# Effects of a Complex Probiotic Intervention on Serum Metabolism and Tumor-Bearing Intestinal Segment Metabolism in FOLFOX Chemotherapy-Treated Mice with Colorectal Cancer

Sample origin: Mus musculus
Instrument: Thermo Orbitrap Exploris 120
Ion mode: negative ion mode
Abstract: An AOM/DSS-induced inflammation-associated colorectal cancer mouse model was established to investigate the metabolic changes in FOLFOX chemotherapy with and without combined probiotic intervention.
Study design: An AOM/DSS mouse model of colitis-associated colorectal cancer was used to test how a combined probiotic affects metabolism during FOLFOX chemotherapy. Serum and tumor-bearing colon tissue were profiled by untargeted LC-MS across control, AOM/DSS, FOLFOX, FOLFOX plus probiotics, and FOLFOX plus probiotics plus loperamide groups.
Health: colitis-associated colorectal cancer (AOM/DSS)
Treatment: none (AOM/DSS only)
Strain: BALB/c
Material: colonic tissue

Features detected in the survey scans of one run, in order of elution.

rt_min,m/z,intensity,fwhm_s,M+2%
3.02,603.938,2.6e5,3,-
3.02,412.955,2.6e5,7,-
3.02,379.224,2.5e5,5,-
3.02,172.985,2.0e5,6,-
3.02,410.001,1.9e5,3,-
3.02,314.979,1.9e5,11,-
3.02,534.921,1.9e5,3,-
3.03,980.738,2.3e6,3,82
3.03,454.916,2.0e6,3,-
3.03,604.863,1.5e6,5,50
3.03,940.803,1.2e6,3,-
3.03,1078.715,1.2e6,3,-
3.03,834.769,1.1e6,4,-
3.03,942.802,1.0e6,2,-
3.03,436.905,8.7e5,4,-
3.03,356.939,8.5e5,4,-
3.03,338.927,8.4e5,4,-
3.03,833.773,7.9e5,3,-
3.03,952.714,7.5e5,4,79
3.03,748.849,7.1e5,3,-
3.03,1051.686,6.8e5,3,53
3.03,187.001,6.7e5,5,-
3.03,933.744,6.3e5,3,32
3.03,690.807,6.2e5,4,-
3.03,534.881,5.7e5,3,-
3.03,494.955,5.2e5,5,39
3.03,835.271,5.1e5,3,-
3.03,689.811,5.1e5,3,-
3.03,836.264,4.8e5,3,-
3.03,738.288,4.7e5,4,-
3.03,1120.644,4.6e5,4,64
3.03,902.730,4.6e5,3,-
3.03,786.282,4.6e5,3,-
3.03,1002.204,3.8e5,3,-
3.03,736.298,3.2e5,3,-
3.03,934.244,3.2e5,3,-
3.03,632.858,3.0e5,3,-
3.03,238.993,3.0e5,6,-
3.03,1000.707,3.0e5,3,-
3.03,353.208,2.8e5,5,-
3.03,438.902,2.6e5,3,-
3.03,804.753,2.5e5,5,-
3.03,510.932,2.5e5,4,-
3.03,453.896,2.5e5,5,-
3.03,412.906,2.5e5,5,-
3.03,933.249,2.4e5,3,-
3.03,592.931,2.4e5,5,-
3.03,630.899,2.4e5,3,-
3.03,687.309,2.3e5,3,-
3.03,1118.651,2.2e5,3,-
3.03,132.946,2.2e5,5,-
3.03,401.208,2.2e5,5,-
3.03,144.973,2.1e5,5,-
3.03,855.238,2.1e5,3,-
3.03,240.951,2.1e5,4,-
3.03,886.247,2.0e5,3,-
3.03,1084.686,1.9e5,3,-
3.03,87.199,1.8e5,3,-
3.04,552.895,1.6e6,3,-
3.04,736.793,1.5e6,4,-
3.04,550.875,1.2e6,6,48
3.04,1080.708,1.2e6,3,55
3.04,737.787,1.2e6,4,24
3.04,835.764,1.0e6,4,-
3.04,452.899,9.9e5,5,-
3.04,735.796,9.4e5,3,-
3.04,886.747,8.4e5,3,-
3.04,885.753,8.2e5,3,-
3.04,903.725,7.5e5,4,-
3.04,904.722,7.2e5,4,42
3.04,71.875,6.9e5,3,-
3.04,1001.702,6.6e5,3,-
3.04,932.748,6.0e5,3,-
3.04,1050.691,6.0e5,3,-
3.04,532.922,5.6e5,4,-
3.04,737.294,5.6e5,3,-
3.04,951.719,5.4e5,3,-
3.04,931.752,5.1e5,3,-
3.04,1100.674,4.1e5,3,66
3.04,884.261,3.8e5,3,-
3.04,904.226,3.8e5,3,71
3.04,1180.677,3.6e5,3,-
3.04,953.214,3.4e5,3,91
3.04,688.305,3.2e5,5,-
3.04,853.740,3.1e5,4,-
3.04,785.288,3.1e5,3,-
3.04,638.814,3.1e5,5,-
3.04,1150.663,3.0e5,3,-
3.04,1052.188,2.8e5,3,-
3.04,171.006,2.7e5,4,-
3.04,76.313,2.4e5,4,-
3.04,856.234,2.3e5,5,-
3.04,1051.190,2.2e5,3,-
3.04,377.208,2.2e5,5,-
3.04,340.926,2.0e5,3,-
3.04,714.792,2.0e5,3,-
3.04,1103.166,1.9e5,3,-
3.04,730.837,1.9e5,5,-
3.04,1020.676,1.7e5,4,-
3.05,854.737,6.9e5,4,51
3.05,805.747,4.6e5,5,59
3.05,756.761,3.7e5,5,-
3.05,510.883,3.1e5,5,-
3.05,97.978,2.7e5,5,-
3.05,788.269,2.7e5,4,-
3.05,840.751,2.6e5,5,-
3.05,1022.666,2.6e5,5,65
3.05,652.849,2.3e5,5,-
3.05,1122.139,2.3e5,3,-
3.05,592.830,2.1e5,5,-
3.05,806.250,2.0e5,5,-
3.05,956.193,1.9e5,4,-
3.05,639.808,1.9e5,5,-
3.06,648.850,1.3e6,7,81
3.06,341.107,9.4e5,3,-
3.06,159.965,9.0e5,18,-
3.06,439.084,6.0e5,3,-
3.06,281.086,5.0e5,4,-
3.06,707.772,3.6e5,5,-
3.06,202.938,3.6e5,3,-
3.06,757.755,3.4e5,5,-
3.06,170.969,3.2e5,2,-
3.06,454.897,3.0e5,5,-
3.06,233.029,2.5e5,4,-
3.06,986.706,2.3e5,3,-
3.06,1071.656,2.2e5,4,-
3.06,755.765,2.1e5,6,-
3.06,706.776,2.1e5,7,-
3.06,1103.653,2.0e5,5,-
3.06,329.193,1.9e5,5,-
3.06,212.957,1.9e5,7,-
3.06,924.686,1.8e5,7,-
3.06,244.140,1.8e5,4,-
3.07,87.008,1.5e6,3,-
3.07,244.093,1.2e6,2,-
3.07,163.060,8.8e5,3,-
3.07,119.016,5.8e5,3,-
3.07,99.008,5.7e5,3,-
3.07,179.038,5.6e5,3,-
3.07,114.980,4.8e5,13,-
3.07,173.056,3.7e5,3,-
3.07,689.783,3.6e5,8,-
3.07,708.763,3.2e5,5,-
3.07,658.783,3.0e5,5,-
3.07,345.213,3.0e5,5,-
3.07,159.029,2.9e5,7,-
3.07,352.211,2.7e5,3,-
3.07,657.788,2.5e5,6,-
3.07,237.061,2.4e5,3,-
3.07,142.998,2.4e5,2,-
3.07,758.749,2.3e5,5,-
3.07,112.988,2.1e5,3,-
3.07,229.082,2.0e5,3,-
3.07,824.720,1.9e5,8,-
3.07,742.776,1.8e5,8,-
3.08,690.784,3.1e5,5,-
3.08,726.744,2.8e5,7,-
3.08,157.061,2.8e5,3,-
3.08,147.946,2.6e5,3,-
3.08,646.798,2.0e5,10,-
3.08,826.706,2.0e5,5,-
3.09,490.855,2.2e6,12,36
3.09,159.077,1.6e6,3,-
3.09,102.056,1.2e6,3,-
3.09,709.753,2.2e5,5,-
3.11,189.087,1.5e6,3,-
3.11,155.021,9.5e5,6,-
3.11,75.008,8.8e5,6,-
3.11,158.970,7.1e5,11,-
3.11,72.993,5.9e5,8,-
3.11,688.788,5.2e5,5,-
3.11,546.822,5.0e5,9,44
3.11,154.037,4.5e5,10,-
3.11,105.019,3.4e5,6,-
3.11,644.799,2.8e5,12,-
3.11,660.765,1.9e5,3,-
3.12,233.077,6.8e5,3,-
3.12,117.019,4.5e5,13,-
3.12,123.902,4.0e5,13,-
3.12,628.767,3.5e5,7,33
3.12,137.996,2.7e5,13,-
3.12,112.985,2.7e5,10,-
3.12,728.728,2.4e5,4,-
3.13,135.029,1.6e6,6,-
3.13,590.811,4.5e5,7,49
3.13,181.014,2.4e5,11,-
3.13,125.900,1.9e5,12,-
3.14,448.845,1.0e6,9,39
3.14,201.113,8.2e5,3,-
3.14,432.814,7.5e5,7,33
3.14,492.834,4.9e5,9,-
3.14,530.791,4.6e5,7,-
3.14,103.003,4.6e5,12,-
3.14,394.858,4.2e5,9,-
3.14,532.790,1.8e5,7,-
3.14,630.747,1.7e5,5,-
3.15,350.868,2.0e6,9,28
3.15,236.860,1.3e6,9,-
3.15,334.837,1.3e6,9,28
3.15,171.066,1.3e6,3,-
